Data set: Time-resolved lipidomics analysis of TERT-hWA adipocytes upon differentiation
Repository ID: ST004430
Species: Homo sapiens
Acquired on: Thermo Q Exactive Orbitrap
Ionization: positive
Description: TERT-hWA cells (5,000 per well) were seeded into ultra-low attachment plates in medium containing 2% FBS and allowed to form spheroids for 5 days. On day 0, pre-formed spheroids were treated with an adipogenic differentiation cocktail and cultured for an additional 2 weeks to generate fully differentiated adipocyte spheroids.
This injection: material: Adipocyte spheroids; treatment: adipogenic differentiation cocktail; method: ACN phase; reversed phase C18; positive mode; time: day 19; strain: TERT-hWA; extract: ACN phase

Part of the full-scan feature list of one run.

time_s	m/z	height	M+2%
1927	284.994	1.6e5	-
1927	362.217	1.2e5	-
1927	376.234	9.5e4	-
1927	317.136	9.2e4	-
1929	295.116	1.2e5	-
1929	325.200	9.6e4	-
1929	383.169	8.6e4	-
1929	495.835	5.6e4	-
1929	563.822	4.8e4	-
1932	323.147	1.3e5	-
1932	394.302	1.1e5	-
1932	341.195	8.1e4	-
1932	357.204	6.7e4	-
1932	416.375	5.9e4	-
1932	311.295	5.9e4	-
1932	323.183	5.4e4	-
1932	307.152	5.3e4	-
1935	299.147	1.8e5	-
1935	283.152	1.5e5	-
1935	306.191	8.8e4	-
1935	344.035	6.5e4	-
1935	289.178	6.1e4	-
1935	273.139	6.0e4	-
1935	560.522	5.8e4	-
1935	601.472	5.5e4	-
1935	820.779	5.3e4	-
1935	562.521	5.3e4	-
1937	415.273	1.8e5	-
1937	505.864	1.4e5	-
1937	628.500	1.1e5	-
1937	283.226	8.4e4	-
1937	399.200	7.8e4	-
1937	287.148	5.5e4	-
1937	297.205	5.4e4	-
1940	281.174	1.8e5	-
1940	546.832	1.8e5	-
1940	573.851	1.1e5	-
1940	462.147	9.6e4	-
1940	513.372	7.8e4	-
1940	303.985	7.5e4	-
1940	380.229	6.2e4	-
1940	774.274	6.1e4	-
1940	352.234	5.5e4	-
1943	534.864	1.3e5	-
1943	641.839	9.7e4	-
1943	297.169	8.8e4	-
1943	818.781	7.0e4	-
1943	267.232	6.4e4	-
1943	493.895	5.7e4	-
1943	353.194	5.3e4	-
1945	313.162	1.7e5	-
1945	267.158	1.3e5	-
1945	387.136	5.3e4	-
1945	257.212	5.1e4	-
1948	261.110	1.4e5	-
1948	391.108	1.3e5	-
1948	309.168	1.0e5	-
1948	256.176	8.7e4	-
1948	335.175	8.6e4	-
1951	349.061	1.7e5	-
1951	262.051	1.6e5	-
1951	602.851	1.0e5	-
1951	670.838	8.6e4	-
1953	488.956	1.2e5	-
1953	283.973	6.7e4	-
1953	269.075	5.7e4	-
1956	964.785	2.0e5	-
1956	651.868	1.8e5	-
1956	663.856	1.7e5	-
1956	680.867	1.6e5	-
1956	277.911	1.6e5	-
1956	719.855	1.6e5	-
1956	629.863	1.6e5	-
1956	457.278	1.5e5	-
1956	1032.772	1.5e5	-
1956	313.236	1.4e5	-
1956	413.885	1.4e5	-
1956	762.821	1.3e5	-
1956	694.833	1.3e5	-
1956	855.827	1.3e5	-
1956	1100.759	1.3e5	-
1956	443.335	1.3e5	-
1956	261.131	1.2e5	-
1956	748.855	1.2e5	-
1956	284.332	1.2e5	-
1956	830.809	1.2e5	-
1956	787.842	1.2e5	-
1956	816.843	1.1e5	-
1956	481.873	1.1e5	-
1956	355.282	1.1e5	-
1956	399.309	1.1e5	-
1956	315.179	1.1e5	-
1956	259.153	9.8e4	-
1956	271.190	9.6e4	-
1956	345.898	9.2e4	-
1956	923.815	8.9e4	-
1956	898.798	8.5e4	-
1956	429.319	8.1e4	-
1956	966.784	8.1e4	-
1956	624.931	7.4e4	-
1956	884.831	7.0e4	-
1956	413.323	5.5e4	-
1959	710.851	1.9e5	-
1959	867.819	1.8e5	-
1959	676.858	1.6e5	-
1959	1009.311	1.6e5	-
1959	1043.303	1.6e5	-
1959	1077.297	1.5e5	-
1959	257.136	1.4e5	-
1959	948.808	1.4e5	-
1959	358.251	1.3e5	-
1959	1111.292	1.1e5	-
1959	270.978	1.1e5	-
1959	264.929	1.1e5	-
1959	328.114	9.6e4	-
1959	332.916	9.2e4	-
1959	549.861	8.5e4	-
1959	331.210	5.7e4	-
1961	844.794	1.9e5	-
1961	854.813	1.8e5	-
1961	841.816	1.8e5	-
1961	739.836	1.7e5	-
1961	875.810	1.7e5	-
1961	773.829	1.7e5	-
1961	807.823	1.6e5	-
1961	705.842	1.6e5	-
1961	912.782	1.5e5	-
1961	909.803	1.4e5	-
1961	943.797	1.4e5	-
1961	276.192	1.3e5	-
1961	671.848	1.3e5	-
1961	977.791	1.2e5	-
1961	1045.777	1.2e5	-
1961	346.010	1.2e5	-
1961	1016.796	1.2e5	-
1961	980.769	1.1e5	-
1961	982.803	1.1e5	-
1961	400.904	1.1e5	-
1961	1084.783	8.7e4	-
1961	1058.777	8.4e4	-
1961	637.855	8.2e4	-
1961	1116.744	8.1e4	-
1961	1048.757	7.7e4	-
1961	536.879	7.6e4	-
1961	1079.771	7.4e4	-
1961	1147.759	7.2e4	-
1961	603.862	6.4e4	-
1961	399.179	5.7e4	-
1964	271.033	1.8e5	-
1964	252.145	7.7e4	-
1964	883.798	6.1e4	-
1964	951.787	4.1e4	-
1967	416.214	2.3e4	-
1969	314.098	4.1e4	-
1969	252.160	3.9e4	-
1969	986.774	2.6e4	-
1969	918.785	2.4e4	-
1969	613.885	1.8e4	-
1972	442.871	9.8e4	-
1972	510.858	7.7e4	-
1972	578.846	6.9e4	-
1972	646.833	5.2e4	-
1972	714.821	4.5e4	-
1972	444.866	3.7e4	-
1972	782.809	3.3e4	-
1972	512.854	2.7e4	-
1972	580.841	2.5e4	-
1972	648.828	1.8e4	-
1972	545.897	1.8e4	-
1975	306.895	8.7e4	-
1975	374.883	7.2e4	-
1975	308.891	3.5e4	-
1975	376.878	2.8e4	-
1975	822.800	1.8e4	-
1975	576.846	1.8e4	-
1975	720.777	1.7e4	-
1975	573.850	1.6e4	-
1975	507.861	1.6e4	-
1975	832.822	1.5e4	-
1975	834.766	1.5e4	-
1977	630.806	2.7e4	-
1977	266.102	2.6e4	-
1977	698.793	2.5e4	-
1977	584.803	2.4e4	-
1977	766.780	2.3e4	-
1977	754.814	2.3e4	-
1977	850.753	2.3e4	-
1977	918.740	2.3e4	-
1977	303.898	2.0e4	-
1977	652.790	2.0e4	-
1977	764.835	2.0e4	-
1977	477.910	1.8e4	-
1977	274.943	1.6e4	-
1977	410.917	1.6e4	-
1977	273.946	1.5e4	-
1977	890.787	1.5e4	-
1977	644.834	1.4e4	-
1977	342.930	1.4e4	-
1977	534.867	1.3e4	-
1980	646.792	4.5e4	-
